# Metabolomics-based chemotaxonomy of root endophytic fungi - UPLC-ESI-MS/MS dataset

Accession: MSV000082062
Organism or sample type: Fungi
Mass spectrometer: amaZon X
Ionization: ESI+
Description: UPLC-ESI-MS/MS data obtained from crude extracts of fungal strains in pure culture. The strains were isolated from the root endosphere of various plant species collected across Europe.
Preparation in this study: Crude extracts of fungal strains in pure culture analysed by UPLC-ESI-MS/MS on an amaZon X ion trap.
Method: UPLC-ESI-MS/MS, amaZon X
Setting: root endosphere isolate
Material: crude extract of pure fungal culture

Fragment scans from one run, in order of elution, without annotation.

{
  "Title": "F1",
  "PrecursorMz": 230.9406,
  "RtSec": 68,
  "ions": [[100.025, 875], [140.991, 604], [181.039, 10000], [182.090, 1464], [202.071, 682], [211.818, 1943], [213.116, 989], [215.013, 600], [228.936, 866], [230.940, 634]]
}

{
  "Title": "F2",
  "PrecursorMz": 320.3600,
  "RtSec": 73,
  "ions": [[161.983, 2778], [181.044, 810], [189.955, 865], [272.080, 549], [290.084, 10000], [291.056, 1736], [301.042, 551]]
}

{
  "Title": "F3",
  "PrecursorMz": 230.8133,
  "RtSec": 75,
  "ions": [[111.020, 682], [141.147, 664], [169.134, 704], [181.039, 10000], [200.928, 1114], [210.971, 1300], [214.180, 635], [228.771, 530], [229.045, 1580]]
}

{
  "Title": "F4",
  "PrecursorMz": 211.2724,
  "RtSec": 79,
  "ions": [[133.076, 1349], [155.147, 502], [163.035, 3408], [164.116, 911], [165.115, 540], [183.067, 1831], [191.027, 10000], [191.998, 1178], [192.999, 455], [194.115, 493]]
}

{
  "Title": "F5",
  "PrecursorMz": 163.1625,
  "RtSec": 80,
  "ions": [[135.021, 3499], [143.897, 10000], [144.985, 1208]]
}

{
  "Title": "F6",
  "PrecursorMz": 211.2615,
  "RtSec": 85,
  "ions": [[114.115, 1051], [151.990, 1115], [155.053, 1020], [163.019, 3457], [175.053, 1444], [183.136, 6504], [184.116, 1646], [191.005, 10000], [191.935, 2241], [193.106, 3530]]
}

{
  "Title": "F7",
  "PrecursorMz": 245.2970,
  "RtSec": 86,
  "ions": [[120.097, 10000], [145.103, 1259], [184.022, 1337], [186.241, 3176], [189.103, 1282], [199.015, 1124], [200.029, 2971], [217.026, 4116], [227.015, 3467], [227.968, 981]]
}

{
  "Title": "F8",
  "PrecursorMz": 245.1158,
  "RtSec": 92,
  "ions": [[120.059, 10000], [172.058, 3787], [187.145, 2649], [201.084, 2281], [214.998, 1791], [217.046, 6982], [224.842, 1140], [226.007, 1683], [226.962, 1735], [230.834, 1116]]
}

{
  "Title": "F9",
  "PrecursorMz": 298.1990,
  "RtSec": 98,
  "ions": [[149.991, 435], [180.036, 6592], [181.030, 633], [182.005, 505], [241.985, 508], [263.160, 655], [279.115, 581], [280.062, 10000], [281.018, 1201]]
}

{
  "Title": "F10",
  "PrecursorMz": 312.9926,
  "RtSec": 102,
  "ions": [[123.083, 3076], [156.042, 1794], [199.935, 4497], [212.048, 1521], [221.153, 1587], [256.025, 10000], [257.154, 3118], [293.942, 2964], [295.156, 1936], [297.071, 3264]]
}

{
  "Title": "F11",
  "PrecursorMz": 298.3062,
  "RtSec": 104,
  "ions": [[153.011, 504], [180.029, 6284], [181.064, 1017], [182.019, 431], [279.122, 881], [280.044, 10000], [280.996, 1049]]
}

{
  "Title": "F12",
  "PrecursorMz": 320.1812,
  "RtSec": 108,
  "ions": [[161.964, 2408], [164.923, 998], [181.061, 1514], [190.003, 1887], [246.948, 822], [250.918, 1011], [265.044, 1237], [290.037, 10000], [291.079, 1473], [301.117, 1410]]
}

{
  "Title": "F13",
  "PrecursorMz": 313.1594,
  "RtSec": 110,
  "ions": [[117.117, 1666], [123.046, 2798], [135.074, 2306], [156.008, 3074], [200.001, 1881], [255.967, 10000], [276.838, 1552], [281.291, 1738], [293.052, 1752], [294.768, 1899]]
}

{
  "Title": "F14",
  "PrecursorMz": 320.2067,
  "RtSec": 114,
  "ions": [[162.010, 1460], [165.034, 502], [189.970, 1039], [246.991, 468], [254.035, 453], [272.118, 812], [289.201, 471], [290.063, 10000], [290.976, 698], [301.072, 2896]]
}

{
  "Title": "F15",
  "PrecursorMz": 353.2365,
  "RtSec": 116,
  "ions": [[165.041, 3955], [211.132, 2800], [214.914, 9961], [267.088, 3706], [284.980, 10000], [332.772, 3972], [333.804, 4387], [334.161, 4519], [335.741, 2651], [335.989, 3340]]
}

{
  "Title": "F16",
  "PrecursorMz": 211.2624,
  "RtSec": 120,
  "ions": [[111.052, 928], [120.928, 1586], [138.074, 965], [155.013, 5825], [165.105, 7168], [166.017, 2448], [169.012, 6274], [169.834, 1428], [183.089, 10000], [194.146, 2725]]
}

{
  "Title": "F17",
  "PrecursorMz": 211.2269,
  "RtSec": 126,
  "ions": [[115.107, 2944], [125.116, 5166], [138.009, 4822], [144.991, 2930], [149.959, 3911], [167.175, 3457], [183.119, 10000], [192.001, 6265], [193.982, 7573], [194.146, 2812]]
}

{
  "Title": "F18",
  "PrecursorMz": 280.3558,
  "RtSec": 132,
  "ions": [[147.980, 638], [152.975, 1146], [180.007, 10000], [181.058, 1431], [181.932, 499], [182.122, 1197], [252.144, 799]]
}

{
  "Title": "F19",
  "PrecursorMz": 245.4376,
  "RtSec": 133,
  "ions": [[102.991, 675], [120.079, 10000], [136.049, 615], [143.866, 627], [172.147, 658], [198.028, 652], [217.061, 5381], [227.090, 1055], [227.866, 784], [228.151, 1024]]
}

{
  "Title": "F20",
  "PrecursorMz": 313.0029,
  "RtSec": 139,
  "ions": [[155.902, 2905], [162.085, 2581], [199.947, 5220], [256.044, 10000], [257.063, 4011], [265.196, 2372], [283.147, 3511], [294.086, 3086], [296.160, 6426], [297.032, 4133]]
}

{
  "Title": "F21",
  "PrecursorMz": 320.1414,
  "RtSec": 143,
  "ions": [[151.022, 529], [161.928, 2172], [181.023, 1429], [190.000, 793], [272.048, 529], [289.025, 828], [290.075, 10000], [291.108, 729], [301.114, 988], [303.096, 657]]
}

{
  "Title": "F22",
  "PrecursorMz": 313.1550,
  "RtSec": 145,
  "ions": [[176.897, 3989], [191.133, 4568], [199.939, 10000], [234.901, 3730], [253.029, 3191], [256.056, 9180], [276.931, 5654], [281.178, 3477], [294.109, 6812], [296.939, 4277]]
}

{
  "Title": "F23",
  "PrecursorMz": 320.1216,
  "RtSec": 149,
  "ions": [[161.901, 2108], [190.015, 680], [255.928, 559], [258.956, 533], [289.116, 564], [290.065, 10000], [291.000, 1320], [300.243, 592], [301.053, 495], [303.246, 1263]]
}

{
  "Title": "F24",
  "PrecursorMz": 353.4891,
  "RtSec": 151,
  "ions": [[165.032, 5938], [215.028, 10000], [284.948, 3943], [293.099, 3159], [313.019, 4417], [322.969, 3467], [333.897, 4265], [334.984, 3940], [336.117, 7646], [349.897, 2744]]
}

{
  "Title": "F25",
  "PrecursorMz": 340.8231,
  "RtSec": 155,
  "ions": [[113.115, 739], [215.200, 742], [235.173, 1011], [277.029, 773], [294.971, 1538], [298.187, 801], [306.183, 1042], [321.114, 1155], [322.120, 10000], [322.997, 2384]]
}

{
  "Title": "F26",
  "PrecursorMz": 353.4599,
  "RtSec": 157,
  "ions": [[164.997, 5581], [214.923, 8765], [267.020, 3862], [285.023, 8608], [317.050, 4695], [320.998, 5273], [334.038, 7671], [335.038, 10000], [336.071, 7534], [350.928, 6968]]
}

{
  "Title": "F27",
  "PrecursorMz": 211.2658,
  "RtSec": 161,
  "ions": [[133.052, 1354], [138.079, 7168], [152.022, 1602], [154.991, 2832], [166.898, 1289], [175.130, 2402], [183.000, 10000], [183.188, 2578], [194.116, 1561], [196.053, 1929]]
}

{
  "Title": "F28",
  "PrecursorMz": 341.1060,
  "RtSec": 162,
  "ions": [[265.170, 1068], [278.140, 1515], [284.085, 1967], [285.237, 1484], [288.772, 1074], [294.038, 1255], [295.136, 2810], [320.866, 1296], [322.110, 10000], [323.097, 2507]]
}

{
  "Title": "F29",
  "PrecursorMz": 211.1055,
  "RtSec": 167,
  "ions": [[114.147, 4465], [155.040, 7070], [155.196, 2064], [168.904, 8887], [174.971, 6670], [179.084, 2148], [183.101, 10000], [192.051, 4260], [192.990, 3337], [194.084, 2881]]
}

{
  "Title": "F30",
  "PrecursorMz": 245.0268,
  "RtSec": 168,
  "ions": [[120.073, 10000], [158.967, 1842], [172.084, 890], [199.922, 1231], [209.053, 1390], [215.033, 3657], [217.077, 8618], [225.154, 2054], [225.918, 1021], [227.035, 1056]]
}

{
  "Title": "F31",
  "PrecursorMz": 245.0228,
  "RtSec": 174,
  "ions": [[120.078, 10000], [158.960, 1597], [183.047, 3308], [197.100, 4966], [200.118, 1766], [215.043, 2974], [216.994, 5483], [225.236, 3928], [225.959, 2844], [227.057, 1791]]
}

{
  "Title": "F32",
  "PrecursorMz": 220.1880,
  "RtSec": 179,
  "ions": [[100.116, 2218], [135.020, 2406], [159.129, 1459], [160.807, 1401], [161.100, 6763], [182.990, 1202], [190.147, 1560], [200.982, 2571], [202.102, 10000], [203.110, 905]]
}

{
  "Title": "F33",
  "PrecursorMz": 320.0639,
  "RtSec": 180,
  "ions": [[161.877, 3135], [189.900, 1558], [256.938, 944], [272.056, 1259], [288.080, 1577], [290.060, 10000], [291.074, 2578], [300.113, 1744], [301.046, 1066], [304.038, 975]]
}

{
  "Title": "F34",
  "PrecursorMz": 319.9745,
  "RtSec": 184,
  "ions": [[161.965, 1031], [164.933, 865], [190.863, 594], [220.960, 576], [290.064, 10000], [290.952, 713], [291.143, 667], [298.023, 582], [300.104, 1052], [303.129, 774]]
}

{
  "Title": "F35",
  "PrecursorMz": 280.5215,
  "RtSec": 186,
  "ions": [[153.041, 1214], [180.027, 10000], [180.981, 909], [182.067, 1620], [245.005, 467], [249.060, 534], [261.129, 425], [263.007, 508], [263.213, 466]]
}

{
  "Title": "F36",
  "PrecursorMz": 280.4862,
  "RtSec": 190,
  "ions": [[148.015, 599], [149.974, 477], [153.024, 570], [180.026, 10000], [181.026, 1134], [181.956, 1344], [249.087, 485], [252.087, 431], [263.182, 695]]
}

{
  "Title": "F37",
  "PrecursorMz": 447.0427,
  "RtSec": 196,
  "ions": [[149.005, 6802], [307.132, 3411], [318.046, 3630], [335.043, 10000], [389.180, 3357], [391.165, 3320], [392.144, 3572], [429.041, 6562], [429.834, 3176], [430.144, 5249]]
}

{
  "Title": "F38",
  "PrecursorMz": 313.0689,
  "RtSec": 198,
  "ions": [[147.037, 2712], [156.001, 3301], [169.073, 4902], [199.929, 3823], [219.179, 3657], [256.012, 10000], [257.014, 2837], [294.192, 2388], [295.016, 5591], [297.067, 8086]]
}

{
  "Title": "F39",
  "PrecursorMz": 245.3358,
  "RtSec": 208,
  "ions": [[120.012, 10000], [135.121, 1134], [158.147, 2136], [181.137, 8354], [182.104, 2338], [203.990, 1139], [209.025, 1486], [215.014, 1747], [217.127, 3442], [227.073, 7148]]
}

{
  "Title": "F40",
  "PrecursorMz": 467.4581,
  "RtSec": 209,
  "ions": [[336.085, 10000], [337.076, 4622], [338.057, 2551], [405.096, 3604], [413.185, 2861], [433.023, 2893], [448.328, 3616], [448.979, 2793], [450.052, 5640], [451.077, 4719]]
}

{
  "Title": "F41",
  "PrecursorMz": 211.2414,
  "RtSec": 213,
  "ions": [[107.117, 10000], [113.055, 3232], [138.101, 9766], [161.049, 6377], [167.146, 2747], [172.964, 3455], [183.111, 3235], [192.022, 6143], [193.013, 5410], [201.024, 2208]]
}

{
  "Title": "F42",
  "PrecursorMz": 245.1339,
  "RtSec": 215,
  "ions": [[106.116, 1951], [120.078, 10000], [186.194, 2258], [187.115, 1887], [189.148, 1926], [196.956, 1366], [211.897, 1278], [217.072, 3193], [227.138, 1501], [228.111, 1193]]
}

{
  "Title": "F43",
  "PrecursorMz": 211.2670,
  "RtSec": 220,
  "ions": [[138.053, 2878], [147.057, 948], [155.156, 3455], [167.068, 1788], [180.906, 800], [181.155, 1190], [183.113, 10000], [190.930, 3577], [192.974, 2004], [193.970, 2124]]
}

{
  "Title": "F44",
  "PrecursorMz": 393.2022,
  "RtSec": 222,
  "ions": [[216.028, 3325], [217.028, 455], [300.053, 10000], [301.043, 1652], [333.065, 855], [343.095, 430], [361.044, 2195], [362.040, 467], [375.044, 4094], [376.023, 640]]
}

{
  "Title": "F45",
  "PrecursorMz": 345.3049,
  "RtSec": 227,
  "ions": [[169.025, 1766], [313.069, 10000], [314.056, 1951], [327.112, 903]]
}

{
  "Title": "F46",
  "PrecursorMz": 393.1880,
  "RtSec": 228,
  "ions": [[216.045, 3511], [268.198, 6665], [279.158, 2534], [300.080, 4905], [335.064, 3127], [351.052, 4734], [371.063, 3196], [374.027, 7197], [375.020, 10000], [376.187, 4380]]
}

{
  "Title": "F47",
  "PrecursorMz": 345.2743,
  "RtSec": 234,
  "ions": [[169.026, 1691], [196.092, 571], [284.071, 555], [313.023, 10000], [313.300, 743], [314.037, 2474], [318.930, 696], [326.022, 928], [327.150, 2573], [328.119, 651]]
}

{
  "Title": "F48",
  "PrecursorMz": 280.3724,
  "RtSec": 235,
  "ions": [[153.003, 1042], [159.979, 551], [180.011, 10000], [181.069, 501], [182.028, 1311], [201.070, 447], [217.062, 581], [261.004, 773], [262.011, 918], [263.162, 773]]
}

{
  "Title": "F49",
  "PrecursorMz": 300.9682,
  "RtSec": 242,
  "ions": [[281.035, 2400], [282.022, 403], [283.042, 10000], [284.043, 1234]]
}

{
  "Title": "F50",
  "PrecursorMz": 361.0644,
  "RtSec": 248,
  "ions": [[228.975, 1254], [279.999, 1127], [317.120, 1306], [327.034, 3184], [328.048, 1792], [341.242, 10000], [342.004, 1812], [342.235, 1801], [343.113, 5688], [344.117, 2688]]
}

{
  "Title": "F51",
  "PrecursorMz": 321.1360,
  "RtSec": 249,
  "ions": [[171.029, 2749], [257.146, 2386], [273.114, 1801], [283.150, 2025], [285.126, 1996], [290.077, 6411], [291.015, 1490], [301.094, 3403], [302.077, 1656], [303.052, 10000]]
}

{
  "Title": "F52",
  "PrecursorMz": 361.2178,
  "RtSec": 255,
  "ions": [[287.292, 2000], [289.109, 1936], [317.107, 1948], [341.099, 4998], [341.284, 5781], [342.121, 6104], [342.298, 2386], [343.109, 10000], [343.994, 3252], [344.168, 2629]]
}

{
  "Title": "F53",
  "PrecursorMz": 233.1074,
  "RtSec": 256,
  "ions": [[109.076, 3442], [121.019, 2732], [161.080, 10000], [173.021, 4070], [175.104, 5146], [187.120, 3574], [188.980, 2267], [190.092, 2913], [212.955, 7339], [215.135, 5864]]
}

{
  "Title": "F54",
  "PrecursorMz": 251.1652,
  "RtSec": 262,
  "ions": [[190.970, 8823], [205.054, 3298], [207.005, 2109], [231.020, 488], [232.009, 568], [233.048, 10000]]
}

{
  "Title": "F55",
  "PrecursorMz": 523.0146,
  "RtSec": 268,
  "ions": [[273.091, 789], [460.168, 749], [481.194, 599], [487.102, 828], [494.038, 640], [503.214, 836], [504.198, 10000], [505.168, 2869], [505.829, 543], [506.227, 1857]]
}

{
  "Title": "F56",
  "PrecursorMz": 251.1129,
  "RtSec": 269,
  "ions": [[121.040, 3015], [175.113, 3704], [190.994, 3367], [202.960, 2942], [205.043, 2864], [207.159, 3071], [231.052, 10000], [231.205, 4614], [233.031, 9263], [236.017, 5322]]
}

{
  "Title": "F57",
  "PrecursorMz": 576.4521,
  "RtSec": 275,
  "ions": [[183.147, 2378], [211.102, 3860], [223.135, 1501], [251.081, 6592], [326.145, 7251], [327.160, 1572], [439.190, 2083], [461.194, 10000], [462.209, 1974], [558.176, 1656]]
}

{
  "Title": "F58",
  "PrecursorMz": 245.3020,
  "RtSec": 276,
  "ions": [[120.061, 8960], [130.147, 3267], [144.999, 1638], [157.084, 1422], [186.124, 3137], [205.117, 1571], [215.113, 1797], [217.131, 10000], [228.059, 1675], [232.897, 1819]]
}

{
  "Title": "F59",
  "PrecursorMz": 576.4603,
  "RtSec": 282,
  "ions": [[183.106, 2534], [251.065, 4351], [326.200, 10000], [439.148, 2367], [461.195, 6221], [491.915, 2134], [557.047, 4299], [558.170, 4849], [559.026, 5259], [560.046, 2515]]
}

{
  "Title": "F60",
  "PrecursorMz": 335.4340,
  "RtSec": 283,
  "ions": [[273.113, 2369], [275.030, 1770], [276.161, 1770], [289.068, 1884], [291.034, 2759], [291.987, 2030], [305.059, 7163], [305.216, 2314], [316.107, 3069], [317.031, 10000]]
}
